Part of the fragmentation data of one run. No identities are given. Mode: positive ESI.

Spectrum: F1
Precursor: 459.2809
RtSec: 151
| m/z (Th) | intensity |
| :--- | :--- |
| 459.2741 | 55 |
| 443.2077 | 8 |
| 415.2551 | 12 |
| 411.6546 | 8 |
| 353.2193 | 10 |
| 339.0442 | 8 |
| 327.1943 | 8 |
| 309.1878 | 8 |
| 296.9710 | 10 |
| 265.1636 | 10 |
| 221.1384 | 18 |
| 177.1134 | 65 |
| 175.0947 | 15 |
| 134.0853 | 12 |
| 133.0861 | 100 |
| 118.0945 | 9 |
| 90.0640 | 7 |
| 89.0584 | 77 |

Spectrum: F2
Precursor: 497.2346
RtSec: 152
| m/z (Th) | intensity |
| :--- | :--- |
| 497.2375 | 48 |
| 495.2367 | 100 |
| 495.1802 | 8 |
| 437.8775 | 6 |
| 437.2275 | 10 |
| 398.0396 | 8 |
| 378.0477 | 6 |
| 373.8778 | 6 |
| 371.9823 | 8 |
| 363.1768 | 10 |
| 344.8111 | 7 |
| 337.1037 | 6 |
| 297.1053 | 7 |
| 272.0573 | 6 |
| 197.0109 | 6 |
| 158.9991 | 7 |
| 154.9277 | 6 |
| 107.0375 | 6 |

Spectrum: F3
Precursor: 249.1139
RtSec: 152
| m/z (Th) | intensity |
| :--- | :--- |
| 249.1113 | 100 |
| 233.0648 | 7 |
| 227.1018 | 13 |
| 207.0082 | 8 |
| 204.0713 | 8 |
| 203.0694 | 10 |
| 194.0532 | 7 |
| 190.9948 | 10 |
| 188.0782 | 7 |
| 187.0750 | 9 |
| 185.0969 | 10 |
| 185.0637 | 6 |
| 167.0404 | 9 |
| 149.0596 | 9 |
| 146.0747 | 7 |
| 131.0859 | 11 |
| 128.0601 | 8 |
| 121.0682 | 10 |

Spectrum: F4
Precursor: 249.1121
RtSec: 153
| m/z (Th) | intensity |
| :--- | :--- |
| 249.1144 | 100 |
| 236.0022 | 8 |
| 217.0861 | 4 |
| 216.0699 | 4 |
| 207.0899 | 5 |
| 207.0149 | 4 |
| 206.9230 | 4 |
| 206.0778 | 5 |
| 204.0694 | 9 |
| 202.9731 | 4 |
| 189.0502 | 4 |
| 176.0374 | 7 |
| 172.0449 | 8 |
| 161.0644 | 9 |
| 159.0785 | 4 |
| 145.0802 | 8 |
| 143.0769 | 6 |
| 128.0613 | 4 |

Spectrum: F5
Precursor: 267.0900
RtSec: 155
| m/z (Th) | intensity |
| :--- | :--- |
| 265.1343 | 23 |
| 263.0764 | 20 |
| 250.1127 | 65 |
| 249.1087 | 100 |
| 248.9113 | 30 |
| 216.9562 | 23 |
| 193.0843 | 23 |
| 187.0011 | 32 |
| 151.1125 | 42 |
| 146.9993 | 27 |
| 132.0922 | 23 |
| 120.0516 | 39 |
| 99.0798 | 25 |

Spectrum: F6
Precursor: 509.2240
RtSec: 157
| m/z (Th) | intensity |
| :--- | :--- |
| 509.2223 | 100 |
| 452.2260 | 16 |
| 451.2139 | 11 |
| 450.1975 | 10 |
| 409.0171 | 8 |
| 395.9293 | 9 |
| 393.1982 | 11 |
| 384.0022 | 7 |
| 375.9535 | 7 |
| 368.9795 | 8 |
| 365.1790 | 7 |
| 361.7468 | 10 |
| 335.0347 | 7 |
| 319.7611 | 8 |
| 295.0478 | 7 |
| 266.1689 | 8 |
| 251.1368 | 13 |
| 151.0365 | 9 |

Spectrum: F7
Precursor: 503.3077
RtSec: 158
| m/z (Th) | intensity |
| :--- | :--- |
| 503.3147 | 76 |
| 483.1805 | 9 |
| 459.0628 | 10 |
| 371.2347 | 10 |
| 355.3927 | 7 |
| 327.2176 | 9 |
| 309.1818 | 16 |
| 283.1791 | 14 |
| 265.1632 | 10 |
| 236.9651 | 7 |
| 221.1345 | 33 |
| 221.0404 | 8 |
| 200.0307 | 10 |
| 179.7996 | 7 |
| 177.1134 | 55 |
| 133.0859 | 100 |
| 103.0352 | 13 |
| 89.0584 | 55 |

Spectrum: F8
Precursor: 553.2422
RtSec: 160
| m/z (Th) | intensity |
| :--- | :--- |
| 553.2416 | 100 |
| 529.0168 | 5 |
| 516.2006 | 6 |
| 495.2400 | 9 |
| 478.5061 | 5 |
| 451.2197 | 5 |
| 437.2305 | 6 |
| 421.1322 | 5 |
| 420.0182 | 5 |
| 417.1277 | 4 |
| 393.9546 | 4 |
| 365.1616 | 5 |
| 343.0033 | 6 |
| 327.1190 | 6 |
| 314.0761 | 6 |
| 291.0387 | 4 |
| 273.0526 | 5 |
| 131.0714 | 5 |

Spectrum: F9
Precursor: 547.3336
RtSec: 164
| m/z (Th) | intensity |
| :--- | :--- |
| 547.3361 | 100 |
| 545.2267 | 10 |
| 545.1859 | 9 |
| 529.6669 | 11 |
| 503.3160 | 10 |
| 442.0627 | 9 |
| 417.0138 | 10 |
| 327.2031 | 16 |
| 233.9323 | 12 |
| 222.1471 | 13 |
| 221.1356 | 22 |
| 191.1126 | 9 |
| 178.1163 | 13 |
| 177.1137 | 64 |
| 175.0967 | 10 |
| 134.0881 | 12 |
| 133.0872 | 82 |
| 89.0607 | 42 |

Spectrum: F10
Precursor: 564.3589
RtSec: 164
| m/z (Th) | intensity |
| :--- | :--- |
| 564.3670 | 99 |
| 562.2000 | 23 |
| 548.3206 | 66 |
| 547.3373 | 80 |
| 505.1409 | 23 |
| 483.5756 | 25 |
| 369.1935 | 26 |
| 322.1368 | 25 |
| 265.1711 | 24 |
| 221.1414 | 28 |
| 191.0922 | 23 |
| 186.0935 | 22 |
| 181.0467 | 26 |
| 178.1125 | 30 |
| 145.0958 | 34 |
| 134.0874 | 26 |
| 133.0835 | 100 |
| 89.0608 | 41 |

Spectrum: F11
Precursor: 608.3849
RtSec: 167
| m/z (Th) | intensity |
| :--- | :--- |
| 608.3798 | 100 |
| 592.3745 | 14 |
| 591.4352 | 9 |
| 591.3547 | 55 |
| 568.0596 | 9 |
| 528.1790 | 10 |
| 515.0338 | 10 |
| 382.9209 | 11 |
| 379.0289 | 9 |
| 271.0829 | 12 |
| 268.1575 | 8 |
| 221.1364 | 9 |
| 193.0941 | 13 |
| 178.1104 | 10 |
| 151.0872 | 10 |
| 131.0679 | 9 |
| 119.0045 | 11 |
| 89.0633 | 8 |

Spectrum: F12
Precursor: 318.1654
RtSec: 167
| m/z (Th) | intensity |
| :--- | :--- |
| 318.1664 | 100 |
| 316.2493 | 4 |
| 316.1920 | 5 |
| 309.1120 | 5 |
| 299.0034 | 6 |
| 280.0819 | 4 |
| 275.0467 | 5 |
| 262.9702 | 3 |
| 261.0927 | 4 |
| 250.0839 | 7 |
| 243.0181 | 4 |
| 227.0257 | 3 |
| 191.1431 | 5 |
| 183.1021 | 5 |
| 181.0500 | 5 |
| 157.0164 | 8 |
| 135.0670 | 5 |
| 85.1000 | 6 |

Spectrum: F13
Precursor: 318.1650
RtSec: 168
| m/z (Th) | intensity |
| :--- | :--- |
| 318.1665 | 100 |
| 313.0572 | 7 |
| 280.9792 | 5 |
| 271.1180 | 9 |
| 264.9651 | 6 |
| 261.0303 | 6 |
| 255.0316 | 6 |
| 248.9442 | 7 |
| 248.8683 | 8 |
| 244.9688 | 6 |
| 240.9526 | 9 |
| 219.1713 | 10 |
| 216.9897 | 9 |
| 216.0599 | 8 |
| 163.0245 | 9 |
| 149.0581 | 10 |
| 133.0777 | 7 |
| 128.0625 | 9 |

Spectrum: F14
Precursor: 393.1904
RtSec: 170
| m/z (Th) | intensity |
| :--- | :--- |
| 393.1893 | 100 |
| 391.2360 | 33 |
| 374.0846 | 9 |
| 355.0140 | 8 |
| 353.0661 | 8 |
| 351.0114 | 10 |
| 346.0872 | 10 |
| 342.0673 | 9 |
| 339.0877 | 10 |
| 325.0331 | 12 |
| 319.1014 | 11 |
| 297.0804 | 8 |
| 264.9683 | 9 |
| 248.9432 | 10 |
| 238.0461 | 9 |
| 210.0834 | 8 |
| 171.0644 | 8 |
| 121.1031 | 8 |

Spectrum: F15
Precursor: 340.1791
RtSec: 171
| m/z (Th) | intensity |
| :--- | :--- |
| 340.1791 | 100 |
| 338.1754 | 13 |
| 331.0650 | 4 |
| 325.0945 | 4 |
| 324.1049 | 4 |
| 301.0958 | 5 |
| 268.0502 | 6 |
| 265.1476 | 4 |
| 247.0170 | 4 |
| 245.1440 | 5 |
| 239.0807 | 5 |
| 224.9365 | 5 |
| 220.0732 | 4 |
| 181.0480 | 10 |
| 181.0187 | 6 |
| 179.0999 | 5 |
| 178.0679 | 5 |
| 107.0876 | 4 |

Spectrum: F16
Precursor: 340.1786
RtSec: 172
| m/z (Th) | intensity |
| :--- | :--- |
| 340.1815 | 100 |
| 338.1819 | 7 |
| 313.2061 | 3 |
| 300.1205 | 3 |
| 287.1534 | 3 |
| 275.0592 | 3 |
| 272.8750 | 3 |
| 267.1169 | 4 |
| 252.0460 | 7 |
| 239.0261 | 3 |
| 236.0468 | 5 |
| 233.9894 | 3 |
| 214.9991 | 3 |
| 195.0576 | 3 |
| 149.0614 | 3 |
| 124.0786 | 3 |
| 83.0796 | 4 |
| 80.0548 | 4 |

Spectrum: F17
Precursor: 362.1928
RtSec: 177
| m/z (Th) | intensity |
| :--- | :--- |
| 362.1901 | 100 |
| 341.3003 | 6 |
| 338.9109 | 4 |
| 303.9671 | 4 |
| 301.1282 | 6 |
| 297.0657 | 4 |
| 271.9408 | 5 |
| 265.9451 | 4 |
| 263.0814 | 7 |
| 235.0531 | 5 |
| 233.0792 | 6 |
| 222.9458 | 4 |
| 216.9748 | 4 |
| 206.0455 | 5 |
| 185.9835 | 5 |
| 155.9730 | 5 |
| 144.0836 | 4 |
| 85.0654 | 4 |

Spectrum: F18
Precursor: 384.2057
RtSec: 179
| m/z (Th) | intensity |
| :--- | :--- |
| 384.2045 | 100 |
| 382.6982 | 12 |
| 381.7029 | 6 |
| 366.2079 | 7 |
| 343.0943 | 6 |
| 337.0783 | 5 |
| 325.1133 | 5 |
| 324.1468 | 6 |
| 291.0961 | 6 |
| 267.1218 | 6 |
| 260.0784 | 5 |
| 229.0726 | 7 |
| 205.1341 | 9 |
| 194.0611 | 6 |
| 188.1042 | 9 |
| 162.9919 | 5 |
| 102.0175 | 11 |
| 89.0588 | 9 |

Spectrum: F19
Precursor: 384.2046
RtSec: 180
| m/z (Th) | intensity |
| :--- | :--- |
| 384.2039 | 100 |
| 382.1911 | 2 |
| 360.0455 | 3 |
| 359.6851 | 3 |
| 287.0736 | 4 |
| 271.9984 | 3 |
| 268.1153 | 3 |
| 224.0599 | 2 |
| 221.0186 | 3 |
| 205.1328 | 5 |
| 193.0188 | 4 |
| 189.0395 | 5 |
| 166.0237 | 5 |
| 157.1462 | 4 |
| 147.0450 | 5 |
| 135.0025 | 4 |
| 133.0882 | 7 |
| 103.0208 | 2 |

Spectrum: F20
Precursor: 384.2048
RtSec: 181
| m/z (Th) | intensity |
| :--- | :--- |
| 384.2004 | 100 |
| 381.6989 | 7 |
| 361.0395 | 7 |
| 341.0533 | 7 |
| 334.9374 | 7 |
| 331.1172 | 8 |
| 290.0214 | 8 |
| 280.9293 | 8 |
| 249.1592 | 8 |
| 240.0389 | 8 |
| 203.1156 | 7 |
| 180.9978 | 8 |
| 180.0704 | 8 |
| 155.0379 | 13 |
| 145.0238 | 9 |
| 133.0824 | 7 |
| 127.0400 | 8 |
| 123.0127 | 8 |

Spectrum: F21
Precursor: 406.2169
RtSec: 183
| m/z (Th) | intensity |
| :--- | :--- |
| 406.2172 | 100 |
| 403.7066 | 6 |
| 376.0998 | 4 |
| 357.9893 | 5 |
| 343.1292 | 4 |
| 321.1819 | 3 |
| 308.9470 | 4 |
| 306.6671 | 3 |
| 295.0305 | 4 |
| 293.0777 | 3 |
| 266.1814 | 4 |
| 199.0011 | 4 |
| 178.9965 | 4 |
| 178.1156 | 3 |
| 177.1189 | 5 |
| 144.0722 | 4 |
| 103.0216 | 4 |
| 89.0593 | 3 |

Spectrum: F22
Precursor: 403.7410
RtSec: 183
| m/z (Th) | intensity |
| :--- | :--- |
| 402.1326 | 69 |
| 395.2258 | 100 |
| 369.9973 | 44 |
| 314.0937 | 40 |
| 261.1255 | 39 |
| 259.0470 | 42 |
| 257.0510 | 58 |
| 252.0182 | 53 |
| 237.0230 | 37 |
| 202.0591 | 48 |
| 189.0065 | 42 |
| 179.0701 | 35 |
| 177.1111 | 76 |
| 167.1451 | 40 |
| 144.0777 | 42 |
| 133.0873 | 50 |
| 89.0599 | 34 |
| 83.0492 | 50 |

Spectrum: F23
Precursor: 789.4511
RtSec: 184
| m/z (Th) | intensity |
| :--- | :--- |
| 789.4457 | 100 |
| 724.2750 | 7 |
| 714.4000 | 7 |
| 673.7836 | 7 |
| 644.0113 | 9 |
| 623.1571 | 8 |
| 612.0944 | 10 |
| 565.0552 | 10 |
| 533.0201 | 7 |
| 494.0817 | 7 |
| 481.8999 | 10 |
| 434.0453 | 7 |
| 372.0417 | 8 |
| 343.1930 | 8 |
| 332.9570 | 7 |
| 325.0928 | 6 |
| 239.0953 | 8 |
| 179.0834 | 11 |

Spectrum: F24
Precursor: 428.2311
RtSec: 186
| m/z (Th) | intensity |
| :--- | :--- |
| 428.2307 | 100 |
| 425.7235 | 13 |
| 389.1531 | 5 |
| 384.1283 | 6 |
| 383.1207 | 4 |
| 370.9786 | 4 |
| 332.0720 | 4 |
| 313.0003 | 4 |
| 207.0662 | 3 |
| 201.0461 | 3 |
| 200.9859 | 5 |
| 200.1696 | 5 |
| 179.0112 | 5 |
| 168.9795 | 4 |
| 153.0541 | 5 |
| 144.0780 | 4 |
| 133.0884 | 5 |
| 124.0377 | 3 |

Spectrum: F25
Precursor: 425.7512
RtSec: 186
| m/z (Th) | intensity |
| :--- | :--- |
| 417.7377 | 71 |
| 389.0599 | 23 |
| 313.1995 | 22 |
| 281.0035 | 30 |
| 222.0797 | 43 |
| 207.0544 | 22 |
| 199.1290 | 24 |
| 195.0128 | 23 |
| 188.1066 | 28 |
| 181.1284 | 21 |
| 167.0365 | 27 |
| 166.0936 | 48 |
| 158.9292 | 27 |
| 144.0748 | 24 |
| 133.0860 | 100 |
| 105.0339 | 21 |
| 99.0779 | 22 |
| 89.0584 | 46 |

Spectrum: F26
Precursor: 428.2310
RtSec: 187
| m/z (Th) | intensity |
| :--- | :--- |
| 428.2342 | 100 |
| 425.7371 | 4 |
| 408.2009 | 3 |
| 379.9763 | 3 |
| 354.1403 | 3 |
| 350.0964 | 3 |
| 327.1129 | 3 |
| 316.2334 | 5 |
| 311.9608 | 5 |
| 289.1405 | 3 |
| 285.0640 | 3 |
| 271.1191 | 4 |
| 193.0205 | 3 |
| 177.1094 | 7 |
| 167.1198 | 3 |
| 166.0641 | 3 |
| 133.0907 | 4 |
| 89.0600 | 7 |

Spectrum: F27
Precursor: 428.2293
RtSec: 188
| m/z (Th) | intensity |
| :--- | :--- |
| 428.2286 | 100 |
| 426.2332 | 7 |
| 425.7281 | 19 |
| 393.2307 | 6 |
| 386.9018 | 6 |
| 357.9461 | 6 |
| 352.0410 | 7 |
| 336.9748 | 6 |
| 309.0850 | 5 |
| 277.0979 | 6 |
| 275.0367 | 6 |
| 273.0280 | 6 |
| 265.0959 | 7 |
| 240.1165 | 5 |
| 231.1004 | 6 |
| 219.0158 | 5 |
| 188.1026 | 5 |
| 158.9942 | 5 |

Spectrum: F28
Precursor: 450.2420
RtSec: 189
| m/z (Th) | intensity |
| :--- | :--- |
| 450.2463 | 100 |
| 447.2329 | 3 |
| 440.2589 | 3 |
| 426.0216 | 3 |
| 343.1216 | 2 |
| 326.0634 | 4 |
| 293.1128 | 3 |
| 268.2047 | 3 |
| 254.1423 | 5 |
| 238.0643 | 3 |
| 231.0609 | 3 |
| 188.1006 | 3 |
| 177.1135 | 4 |
| 155.0083 | 3 |
| 105.0718 | 2 |
| 90.0628 | 3 |
| 89.0634 | 5 |
| 85.1034 | 4 |

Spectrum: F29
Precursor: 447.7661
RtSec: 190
| m/z (Th) | intensity |
| :--- | :--- |
| 442.5415 | 48 |
| 439.2508 | 100 |
| 437.2299 | 62 |
| 419.2071 | 50 |
| 365.1597 | 58 |
| 312.0970 | 46 |
| 270.0381 | 56 |
| 265.1582 | 50 |
| 259.0068 | 69 |
| 218.1173 | 69 |
| 210.1161 | 62 |
| 170.9487 | 46 |
| 166.0876 | 50 |
| 163.0279 | 46 |
| 153.0501 | 52 |
| 125.0553 | 52 |
| 122.0644 | 52 |
| 89.0563 | 54 |

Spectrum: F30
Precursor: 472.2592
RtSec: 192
| m/z (Th) | intensity |
| :--- | :--- |
| 472.2562 | 100 |
| 469.7493 | 6 |
| 469.2567 | 11 |
| 461.7744 | 10 |
| 416.9945 | 6 |
| 415.2484 | 7 |
| 396.1202 | 6 |
| 354.8765 | 6 |
| 349.0483 | 5 |
| 306.1656 | 9 |
| 301.3308 | 6 |
| 276.1664 | 8 |
| 232.1286 | 5 |
| 226.1411 | 5 |
| 166.0962 | 5 |
| 133.0831 | 11 |
| 89.0603 | 5 |
| 85.0272 | 5 |

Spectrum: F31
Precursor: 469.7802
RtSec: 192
| m/z (Th) | intensity |
| :--- | :--- |
| 461.2956 | 100 |
| 454.7953 | 39 |
| 449.2551 | 51 |
| 439.4987 | 46 |
| 436.2047 | 36 |
| 398.8382 | 40 |
| 333.0230 | 43 |
| 322.9062 | 34 |
| 293.0685 | 34 |
| 287.0466 | 44 |
| 271.0683 | 43 |
| 247.0843 | 47 |
| 240.1130 | 44 |
| 210.1113 | 39 |
| 194.1926 | 34 |
| 188.1030 | 66 |
| 144.0759 | 43 |
| 110.9741 | 51 |

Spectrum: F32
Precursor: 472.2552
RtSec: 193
| m/z (Th) | intensity |
| :--- | :--- |
| 472.2570 | 100 |
| 469.7559 | 9 |
| 469.2434 | 11 |
| 443.2289 | 5 |
| 387.0716 | 8 |
| 348.9723 | 5 |
| 318.0957 | 6 |
| 298.0712 | 5 |
| 262.1263 | 6 |
| 231.0457 | 5 |
| 217.0780 | 5 |
| 213.0467 | 5 |
| 184.9649 | 6 |
| 144.0778 | 8 |
| 143.0341 | 6 |
| 134.0941 | 6 |
| 102.0606 | 5 |
| 89.0601 | 6 |

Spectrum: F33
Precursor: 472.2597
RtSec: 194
| m/z (Th) | intensity |
| :--- | :--- |
| 472.2557 | 100 |
| 470.2415 | 14 |
| 469.7468 | 11 |
| 469.2385 | 9 |
| 461.7644 | 11 |
| 460.5000 | 8 |
| 455.1942 | 6 |
| 448.1272 | 8 |
| 393.1841 | 7 |
| 363.0219 | 9 |
| 300.9771 | 6 |
| 244.0491 | 7 |
| 166.0250 | 6 |
| 155.0022 | 6 |
| 133.1071 | 7 |
| 133.0864 | 11 |
| 97.0668 | 6 |
| 89.0605 | 9 |

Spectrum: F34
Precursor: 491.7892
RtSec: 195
| m/z (Th) | intensity |
| :--- | :--- |
| 405.1181 | 35 |
| 347.1743 | 37 |
| 328.1180 | 29 |
| 326.1426 | 37 |
| 302.9621 | 35 |
| 278.0800 | 35 |
| 262.1198 | 35 |
| 237.0754 | 64 |
| 231.0604 | 32 |
| 219.0189 | 51 |
| 213.9801 | 42 |
| 188.0970 | 55 |
| 177.1149 | 49 |
| 166.0945 | 33 |
| 163.0355 | 58 |
| 145.0164 | 32 |
| 144.0788 | 69 |
| 89.0573 | 100 |

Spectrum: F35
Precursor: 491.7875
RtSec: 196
| m/z (Th) | intensity |
| :--- | :--- |
| 490.2013 | 84 |
| 476.0102 | 52 |
| 415.0411 | 41 |
| 378.0449 | 50 |
| 375.4427 | 59 |
| 363.1371 | 47 |
| 360.0104 | 47 |
| 342.0213 | 43 |
| 336.1839 | 43 |
| 329.1888 | 41 |
| 327.2144 | 50 |
| 249.1303 | 48 |
| 210.0358 | 59 |
| 203.9787 | 45 |
| 188.1039 | 100 |
| 179.0321 | 40 |
| 176.0817 | 41 |
| 167.0313 | 52 |

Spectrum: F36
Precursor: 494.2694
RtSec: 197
| m/z (Th) | intensity |
| :--- | :--- |
| 494.2704 | 100 |
| 492.7252 | 10 |
| 492.2753 | 18 |
| 441.3215 | 9 |
| 420.9409 | 12 |
| 385.0337 | 9 |
| 347.9916 | 9 |
| 276.1699 | 10 |
| 232.1264 | 9 |
| 225.0598 | 9 |
| 216.0547 | 10 |
| 209.0468 | 9 |
| 199.1234 | 19 |
| 163.9219 | 11 |
| 155.0951 | 26 |
| 133.0867 | 24 |
| 125.0837 | 9 |
| 89.0584 | 27 |

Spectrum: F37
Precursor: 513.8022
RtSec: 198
| m/z (Th) | intensity |
| :--- | :--- |
| 503.3234 | 100 |
| 459.2162 | 94 |
| 414.9964 | 69 |
| 396.1326 | 100 |
| 393.1030 | 72 |
| 378.0767 | 72 |
| 338.0409 | 81 |
| 334.1779 | 72 |
| 315.1371 | 89 |
| 306.0603 | 100 |
| 296.1858 | 69 |
| 296.1393 | 69 |
| 232.1401 | 69 |
| 230.9628 | 83 |
| 222.9690 | 69 |
| 216.0795 | 75 |
| 210.1177 | 78 |
| 109.1029 | 67 |

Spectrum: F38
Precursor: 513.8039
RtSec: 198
| m/z (Th) | intensity |
| :--- | :--- |
| 505.2909 | 94 |
| 485.0865 | 76 |
| 481.7575 | 79 |
| 436.1745 | 74 |
| 392.0141 | 68 |
| 347.0717 | 100 |
| 331.0115 | 76 |
| 284.1772 | 68 |
| 248.1510 | 82 |
| 245.9228 | 68 |
| 245.0338 | 68 |
| 234.0711 | 85 |
| 221.1389 | 68 |
| 210.1272 | 68 |
| 178.1205 | 68 |
| 133.0927 | 85 |
| 109.1035 | 82 |
| 85.0281 | 76 |

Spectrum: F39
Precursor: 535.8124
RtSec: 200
| m/z (Th) | intensity |
| :--- | :--- |
| 527.3267 | 62 |
| 527.3074 | 53 |
| 465.1620 | 53 |
| 459.2869 | 41 |
| 442.5006 | 55 |
| 433.0263 | 55 |
| 423.9065 | 50 |
| 351.2061 | 40 |
| 332.0938 | 40 |
| 309.0372 | 40 |
| 283.1861 | 40 |
| 274.2159 | 55 |
| 254.1414 | 100 |
| 245.0090 | 53 |
| 235.9902 | 60 |
| 177.1057 | 52 |
| 144.0847 | 64 |
| 89.0602 | 76 |

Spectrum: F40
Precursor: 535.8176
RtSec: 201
| m/z (Th) | intensity |
| :--- | :--- |
| 528.3165 | 30 |
| 527.2968 | 100 |
| 499.1033 | 32 |
| 488.0475 | 40 |
| 432.9102 | 30 |
| 392.2416 | 40 |
| 380.0936 | 31 |
| 356.0327 | 35 |
| 304.9893 | 31 |
| 294.0903 | 35 |
| 284.0787 | 33 |
| 273.1007 | 31 |
| 254.1446 | 64 |
| 238.0601 | 32 |
| 177.1200 | 36 |
| 175.0646 | 30 |
| 133.0867 | 65 |
| 110.0377 | 28 |

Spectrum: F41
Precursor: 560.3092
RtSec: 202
| m/z (Th) | intensity |
| :--- | :--- |
| 560.3083 | 100 |
| 558.3254 | 12 |
| 549.3177 | 6 |
| 528.0107 | 6 |
| 471.8159 | 5 |
| 441.1043 | 5 |
| 401.1487 | 5 |
| 386.4508 | 6 |
| 382.9162 | 6 |
| 372.1363 | 6 |
| 370.9814 | 6 |
| 342.2058 | 6 |
| 319.1185 | 6 |
| 256.0803 | 9 |
| 210.1176 | 6 |
| 175.0966 | 9 |
| 166.0873 | 6 |
| 89.0583 | 6 |

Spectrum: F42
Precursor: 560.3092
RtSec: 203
| m/z (Th) | intensity |
| :--- | :--- |
| 560.3135 | 100 |
| 558.3030 | 4 |
| 557.2975 | 8 |
| 550.3111 | 7 |
| 549.8333 | 6 |
| 485.0901 | 4 |
| 373.2353 | 5 |
| 355.2359 | 4 |
| 323.0703 | 4 |
| 255.1371 | 4 |
| 254.1366 | 5 |
| 248.0554 | 4 |
| 243.1301 | 4 |
| 230.9489 | 4 |
| 225.1111 | 5 |
| 188.1032 | 7 |
| 166.0863 | 4 |
| 89.0574 | 5 |

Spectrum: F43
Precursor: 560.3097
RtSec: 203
| m/z (Th) | intensity |
| :--- | :--- |
| 560.3121 | 100 |
| 558.3392 | 7 |
| 558.3019 | 4 |
| 557.8179 | 7 |
| 557.3063 | 7 |
| 498.9744 | 4 |
| 456.1176 | 4 |
| 448.9428 | 4 |
| 423.0979 | 4 |
| 419.9754 | 5 |
| 391.1206 | 4 |
| 353.1009 | 5 |
| 331.1055 | 5 |
| 257.1034 | 4 |
| 177.1144 | 4 |
| 147.0967 | 6 |
| 107.0675 | 4 |
| 89.0574 | 12 |

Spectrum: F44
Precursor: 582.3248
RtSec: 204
| m/z (Th) | intensity |
| :--- | :--- |
| 582.3223 | 100 |
| 580.3538 | 4 |
| 579.8074 | 5 |
| 571.7955 | 3 |
| 571.3359 | 8 |
| 570.8499 | 4 |
| 563.1353 | 3 |
| 417.9510 | 3 |
| 412.4908 | 3 |
| 408.1222 | 3 |
| 405.8763 | 3 |
| 404.8616 | 3 |
| 369.0294 | 3 |
| 279.0991 | 3 |
| 276.1650 | 4 |
| 181.0520 | 4 |
| 133.0828 | 5 |
| 131.0961 | 3 |

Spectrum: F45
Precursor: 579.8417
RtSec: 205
| m/z (Th) | intensity |
| :--- | :--- |
| 577.3325 | 63 |
| 571.3268 | 66 |
| 549.3109 | 63 |
| 456.9424 | 68 |
| 450.9346 | 68 |
| 377.1902 | 82 |
| 335.1682 | 66 |
| 334.1108 | 100 |
| 305.1488 | 79 |
| 254.1357 | 76 |
| 249.0446 | 71 |
| 247.0172 | 61 |
| 209.0741 | 68 |
| 205.0447 | 79 |
| 205.0190 | 66 |
| 201.0055 | 74 |
| 192.1080 | 71 |
| 89.0592 | 74 |

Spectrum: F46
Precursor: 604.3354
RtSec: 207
| m/z (Th) | intensity |
| :--- | :--- |
| 604.3380 | 100 |
| 602.3583 | 6 |
| 601.8459 | 10 |
| 476.1618 | 3 |
| 449.7159 | 3 |
| 401.9929 | 4 |
| 346.9844 | 3 |
| 346.1189 | 4 |
| 276.1473 | 3 |
| 254.1440 | 3 |
| 246.0655 | 3 |
| 245.0664 | 3 |
| 232.9519 | 5 |
| 219.0065 | 4 |
| 215.0147 | 3 |
| 193.0458 | 3 |
| 177.1134 | 11 |
| 151.0379 | 5 |

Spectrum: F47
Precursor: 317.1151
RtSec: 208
| m/z (Th) | intensity |
| :--- | :--- |
| 317.1180 | 100 |
| 284.1174 | 7 |
| 283.1515 | 6 |
| 280.0833 | 7 |
| 268.0496 | 8 |
| 267.0461 | 6 |
| 265.0192 | 8 |
| 260.1032 | 17 |
| 256.1126 | 8 |
| 249.0854 | 8 |
| 244.0734 | 8 |
| 240.0835 | 6 |
| 230.0505 | 6 |
| 219.0164 | 12 |
| 185.0408 | 29 |
| 140.9857 | 8 |
| 107.0475 | 13 |
| 87.0428 | 6 |

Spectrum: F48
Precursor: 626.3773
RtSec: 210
| m/z (Th) | intensity |
| :--- | :--- |
| 624.0329 | 40 |
| 623.3277 | 4 |
| 623.0300 | 100 |
| 541.0109 | 7 |
| 393.9641 | 4 |
| 247.9281 | 4 |
| 246.9194 | 7 |
| 245.9361 | 8 |
| 199.1239 | 4 |
| 177.1137 | 6 |
| 133.0880 | 6 |
| 89.0601 | 5 |

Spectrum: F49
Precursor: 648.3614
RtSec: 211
| m/z (Th) | intensity |
| :--- | :--- |
| 648.3594 | 100 |
| 646.8510 | 7 |
| 646.3696 | 14 |
| 645.8839 | 17 |
| 645.3567 | 11 |
| 645.0126 | 8 |
| 637.8777 | 12 |
| 526.9907 | 6 |
| 525.2955 | 5 |
| 453.9359 | 6 |
| 395.4516 | 6 |
| 375.2048 | 7 |
| 263.1240 | 5 |
| 210.8736 | 5 |
| 210.1145 | 6 |
| 207.0708 | 6 |
| 177.1124 | 13 |
| 131.0022 | 5 |

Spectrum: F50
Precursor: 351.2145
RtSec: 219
| m/z (Th) | intensity |
| :--- | :--- |
| 351.2164 | 100 |
| 349.1907 | 8 |
| 333.9565 | 4 |
| 333.1991 | 4 |
| 305.1029 | 5 |
| 305.0259 | 6 |
| 287.9800 | 6 |
| 278.0172 | 6 |
| 262.0193 | 10 |
| 248.1478 | 5 |
| 247.9603 | 9 |
| 218.0403 | 6 |
| 193.0798 | 7 |
| 193.0278 | 5 |
| 158.9249 | 4 |

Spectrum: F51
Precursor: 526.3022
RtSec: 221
| m/z (Th) | intensity |
| :--- | :--- |
| 519.2874 | 37 |
| 482.0564 | 36 |
| 480.2279 | 28 |
| 463.9224 | 39 |
| 422.0233 | 28 |
| 395.0640 | 29 |
| 213.7890 | 72 |
| 201.1306 | 26 |
| 199.1260 | 36 |
| 195.0480 | 56 |
| 188.1030 | 100 |
| 177.1132 | 43 |
| 175.0851 | 37 |
| 171.0943 | 26 |
| 166.0885 | 29 |
| 144.0789 | 64 |
| 140.9847 | 36 |
| 133.0847 | 82 |

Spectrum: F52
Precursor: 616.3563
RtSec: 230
| m/z (Th) | intensity |
| :--- | :--- |
| 616.3538 | 43 |
| 558.0184 | 28 |
| 539.9982 | 97 |
| 477.9882 | 53 |
| 351.9651 | 61 |
| 309.9476 | 27 |
| 290.9259 | 31 |
| 289.9474 | 36 |
| 269.9421 | 50 |
| 266.9302 | 34 |
| 247.9267 | 63 |
| 246.9206 | 100 |
| 245.9363 | 81 |
| 243.9407 | 43 |
| 232.9197 | 32 |
| 227.9265 | 34 |
| 226.9182 | 30 |
| 204.9725 | 27 |

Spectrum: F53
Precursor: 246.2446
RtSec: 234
| m/z (Th) | intensity |
| :--- | :--- |
| 246.2429 | 100 |
| 244.0495 | 9 |
| 241.0295 | 7 |
| 229.0725 | 6 |
| 229.0133 | 9 |
| 226.8672 | 9 |
| 217.0767 | 10 |
| 217.0053 | 8 |
| 207.0161 | 6 |
| 185.0303 | 9 |
| 176.0048 | 9 |
| 174.9864 | 9 |
| 174.9730 | 7 |
| 162.0633 | 8 |
| 136.9412 | 10 |
| 129.0242 | 8 |
| 111.0426 | 6 |
| 84.0426 | 10 |

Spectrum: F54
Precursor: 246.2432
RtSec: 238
| m/z (Th) | intensity |
| :--- | :--- |
| 246.2456 | 100 |
| 244.0259 | 6 |
| 235.0129 | 7 |
| 228.2394 | 16 |
| 228.1930 | 10 |
| 226.1811 | 5 |
| 205.9599 | 8 |
| 187.1096 | 6 |
| 171.1052 | 6 |
| 158.0117 | 4 |
| 139.0874 | 7 |
| 123.0351 | 12 |
| 88.0591 | 8 |

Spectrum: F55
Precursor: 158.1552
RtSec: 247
| m/z (Th) | intensity |
| :--- | :--- |
| 158.1549 | 100 |
| 148.0553 | 8 |
| 145.0578 | 8 |
| 143.9755 | 9 |
| 135.0252 | 9 |
| 133.9556 | 8 |
| 128.9423 | 5 |
| 125.0006 | 7 |
| 114.9747 | 7 |

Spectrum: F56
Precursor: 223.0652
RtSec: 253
| m/z (Th) | intensity |
| :--- | :--- |
| 223.0639 | 97 |
| 219.0242 | 28 |
| 210.0171 | 44 |
| 207.0292 | 100 |
| 205.1567 | 28 |
| 205.0272 | 32 |
| 197.0061 | 34 |
| 195.9451 | 49 |
| 193.0000 | 35 |
| 179.1057 | 41 |
| 177.9509 | 31 |
| 177.1174 | 25 |
| 174.9866 | 24 |
| 155.9756 | 29 |
| 134.9994 | 24 |
| 118.9992 | 47 |

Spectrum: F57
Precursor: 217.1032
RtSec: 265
| m/z (Th) | intensity |
| :--- | :--- |
| 217.1044 | 100 |
| 215.1113 | 5 |
| 195.0180 | 5 |
| 193.0022 | 8 |
| 184.1064 | 7 |
| 177.0205 | 5 |
| 176.9464 | 5 |
| 163.0706 | 6 |
| 156.9295 | 4 |
| 124.9863 | 5 |
| 83.0838 | 6 |

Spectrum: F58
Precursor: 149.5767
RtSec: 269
| m/z (Th) | intensity |
| :--- | :--- |
| 146.0215 | 46 |
| 142.9811 | 33 |
| 138.0247 | 46 |
| 135.0400 | 37 |
| 121.0264 | 100 |
| 116.0009 | 46 |
| 110.0101 | 25 |
| 102.9713 | 29 |
| 100.0224 | 35 |

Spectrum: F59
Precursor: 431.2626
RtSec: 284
| m/z (Th) | intensity |
| :--- | :--- |
| 431.2644 | 100 |
| 429.3096 | 7 |
| 429.2071 | 6 |
| 407.0517 | 8 |
| 381.1295 | 6 |
| 380.9614 | 8 |
| 379.8249 | 7 |
| 378.9761 | 6 |
| 350.0191 | 6 |
| 345.6674 | 8 |
| 313.1205 | 6 |
| 297.1279 | 6 |
| 281.0377 | 6 |
| 242.9637 | 6 |
| 198.0526 | 6 |
| 149.9412 | 6 |
| 123.0423 | 6 |
| 121.0652 | 6 |

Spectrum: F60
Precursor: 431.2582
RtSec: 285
| m/z (Th) | intensity |
| :--- | :--- |
| 431.2612 | 100 |
| 429.3238 | 15 |
| 429.2867 | 10 |
| 421.9793 | 9 |
| 410.6571 | 9 |
| 392.1277 | 9 |
| 377.2102 | 14 |
| 365.1924 | 9 |
| 362.9882 | 12 |
| 359.2459 | 8 |
| 308.1805 | 11 |
| 297.1286 | 15 |
| 293.9529 | 12 |
| 272.1361 | 8 |
| 234.9667 | 10 |
| 203.1422 | 9 |
| 195.0479 | 12 |
| 133.0633 | 10 |

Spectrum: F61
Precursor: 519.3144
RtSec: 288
| m/z (Th) | intensity |
| :--- | :--- |
| 519.3165 | 100 |
| 517.3148 | 15 |
| 517.2205 | 7 |
| 496.9936 | 7 |
| 468.5071 | 7 |
| 464.1744 | 7 |
| 444.4568 | 8 |
| 436.4782 | 6 |
| 413.1610 | 6 |
| 400.6505 | 6 |
| 391.8669 | 6 |
| 355.2065 | 6 |
| 267.0316 | 8 |
| 263.1301 | 6 |
| 177.1243 | 8 |
| 168.0368 | 6 |
| 99.9871 | 5 |
| 97.0280 | 6 |

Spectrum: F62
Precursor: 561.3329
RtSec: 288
| m/z (Th) | intensity |
| :--- | :--- |
| 559.3409 | 75 |
| 526.2962 | 61 |
| 511.5848 | 86 |
| 493.5181 | 55 |
| 401.2215 | 59 |
| 371.0341 | 55 |
| 355.2124 | 57 |
| 345.1678 | 59 |
| 340.0900 | 55 |
| 330.9975 | 89 |
| 311.2910 | 80 |
| 291.2004 | 55 |
| 286.8973 | 77 |
| 227.1183 | 100 |
| 202.9835 | 98 |
| 193.0171 | 59 |
| 165.0851 | 66 |
| 87.0438 | 68 |

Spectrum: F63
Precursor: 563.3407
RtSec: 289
| m/z (Th) | intensity |
| :--- | :--- |
| 563.3450 | 100 |
| 561.3657 | 18 |
| 561.3380 | 21 |
| 560.3530 | 8 |
| 543.3168 | 20 |
| 526.1171 | 8 |
| 497.0608 | 9 |
| 484.5286 | 8 |
| 455.5161 | 8 |
| 439.9917 | 8 |
| 417.2418 | 7 |
| 402.2253 | 10 |
| 373.2265 | 11 |
| 263.1993 | 7 |
| 247.9626 | 9 |
| 157.0841 | 12 |
| 125.0993 | 8 |
| 101.0605 | 8 |

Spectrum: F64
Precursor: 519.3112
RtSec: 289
| m/z (Th) | intensity |
| :--- | :--- |
| 519.3121 | 100 |
| 517.3282 | 27 |
| 466.1220 | 9 |
| 447.5445 | 7 |
| 445.4559 | 8 |
| 439.2157 | 7 |
| 370.9488 | 8 |
| 361.1015 | 8 |
| 311.1821 | 12 |
| 291.1486 | 12 |
| 287.1627 | 9 |
| 276.9906 | 11 |
| 241.9985 | 9 |
| 207.0582 | 10 |
| 173.1438 | 9 |
| 145.0984 | 9 |
| 140.9873 | 7 |
| 136.9208 | 9 |

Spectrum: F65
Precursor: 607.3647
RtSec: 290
| m/z (Th) | intensity |
| :--- | :--- |
| 607.3663 | 100 |
| 604.4544 | 9 |
| 604.2719 | 9 |
| 535.2274 | 8 |
| 509.2822 | 9 |
| 491.7664 | 10 |
| 477.0092 | 9 |
| 469.0385 | 9 |
| 435.9193 | 10 |
| 393.1692 | 10 |
| 370.0415 | 9 |
| 359.2115 | 9 |
| 354.9580 | 8 |
| 256.8970 | 9 |
| 222.9565 | 9 |
| 190.9510 | 9 |
| 171.0831 | 9 |
| 150.9872 | 8 |

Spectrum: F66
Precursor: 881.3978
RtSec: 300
| m/z (Th) | intensity |
| :--- | :--- |
| 469.1980 | 5 |
| 468.2001 | 32 |
| 467.1943 | 100 |
| 438.1957 | 21 |
| 437.1935 | 64 |
| 407.1733 | 8 |

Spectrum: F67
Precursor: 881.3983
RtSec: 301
| m/z (Th) | intensity |
| :--- | :--- |
| 469.2047 | 5 |
| 468.1961 | 33 |
| 467.1949 | 100 |
| 438.1964 | 28 |
| 437.1941 | 66 |

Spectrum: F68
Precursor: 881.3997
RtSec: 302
| m/z (Th) | intensity |
| :--- | :--- |
| 469.2116 | 5 |
| 468.1982 | 34 |
| 467.1954 | 100 |
| 439.2056 | 5 |
| 438.1971 | 22 |
| 437.1932 | 82 |
| 407.1721 | 7 |

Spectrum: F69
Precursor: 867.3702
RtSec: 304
| m/z (Th) | intensity |
| :--- | :--- |
| 789.0032 | 8 |
| 755.9813 | 7 |
| 743.5531 | 8 |
| 604.0386 | 6 |
| 455.1762 | 19 |
| 454.1672 | 15 |
| 453.1648 | 100 |
| 450.9448 | 6 |
| 449.2485 | 11 |
| 441.9978 | 9 |
| 438.1938 | 12 |
| 423.9834 | 6 |
| 356.8691 | 7 |
| 337.1937 | 6 |
| 307.0088 | 7 |
| 288.1091 | 6 |
| 195.0410 | 9 |
| 175.1359 | 9 |

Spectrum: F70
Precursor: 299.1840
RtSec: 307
| m/z (Th) | intensity |
| :--- | :--- |
| 299.1825 | 100 |
| 297.1864 | 9 |
| 293.0069 | 10 |
| 276.0942 | 15 |
| 275.0757 | 8 |
| 271.0025 | 9 |
| 261.1002 | 8 |
| 260.0789 | 15 |
| 259.9913 | 8 |
| 255.0913 | 8 |
| 254.0040 | 9 |
| 253.1725 | 11 |
| 237.0233 | 11 |
| 197.0456 | 9 |
| 187.9913 | 10 |
| 151.1091 | 9 |
| 141.1503 | 8 |
| 110.1048 | 11 |

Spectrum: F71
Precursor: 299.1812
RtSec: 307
| m/z (Th) | intensity |
| :--- | :--- |
| 299.1855 | 100 |
| 296.9457 | 8 |
| 285.0820 | 6 |
| 284.9467 | 8 |
| 284.1866 | 9 |
| 281.2091 | 17 |
| 269.0994 | 10 |
| 262.2202 | 9 |
| 257.0757 | 6 |
| 253.1986 | 8 |
| 239.1670 | 7 |
| 219.0952 | 16 |
| 178.0203 | 7 |
| 161.1443 | 6 |
| 105.0065 | 9 |
| 82.0212 | 7 |
| 79.0518 | 8 |
| 76.0372 | 12 |

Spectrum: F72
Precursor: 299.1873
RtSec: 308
| m/z (Th) | intensity |
| :--- | :--- |
| 299.1861 | 100 |
| 297.2523 | 8 |
| 295.0984 | 7 |
| 294.9619 | 8 |
| 285.1487 | 7 |
| 279.1944 | 5 |
| 249.0200 | 6 |
| 248.9870 | 8 |
| 237.0143 | 10 |
| 235.0684 | 8 |
| 225.0363 | 8 |
| 223.1447 | 7 |
| 211.0046 | 10 |
| 181.0268 | 8 |
| 179.1418 | 5 |
| 153.0923 | 7 |
| 141.1321 | 7 |
| 115.1118 | 8 |

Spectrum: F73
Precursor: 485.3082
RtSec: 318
| m/z (Th) | intensity |
| :--- | :--- |
| 485.3107 | 100 |
| 480.3320 | 3 |
| 474.0275 | 3 |
| 451.2145 | 4 |
| 439.1996 | 3 |
| 429.5110 | 3 |
| 407.1382 | 4 |
| 403.1418 | 4 |
| 332.9235 | 4 |
| 324.2552 | 4 |
| 291.1209 | 4 |
| 243.0150 | 3 |
| 239.0531 | 4 |
| 197.0508 | 5 |
| 177.0555 | 3 |
| 169.0710 | 3 |
| 145.0490 | 4 |
| 142.0957 | 3 |

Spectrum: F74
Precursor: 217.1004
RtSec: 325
| m/z (Th) | intensity |
| :--- | :--- |
| 217.1027 | 100 |
| 205.1243 | 11 |
| 204.9964 | 8 |
| 196.1175 | 11 |
| 195.0006 | 7 |
| 189.1217 | 5 |
| 183.0164 | 7 |
| 174.9896 | 11 |
| 171.9867 | 7 |
| 166.2167 | 6 |
| 165.0113 | 6 |
| 142.0037 | 10 |
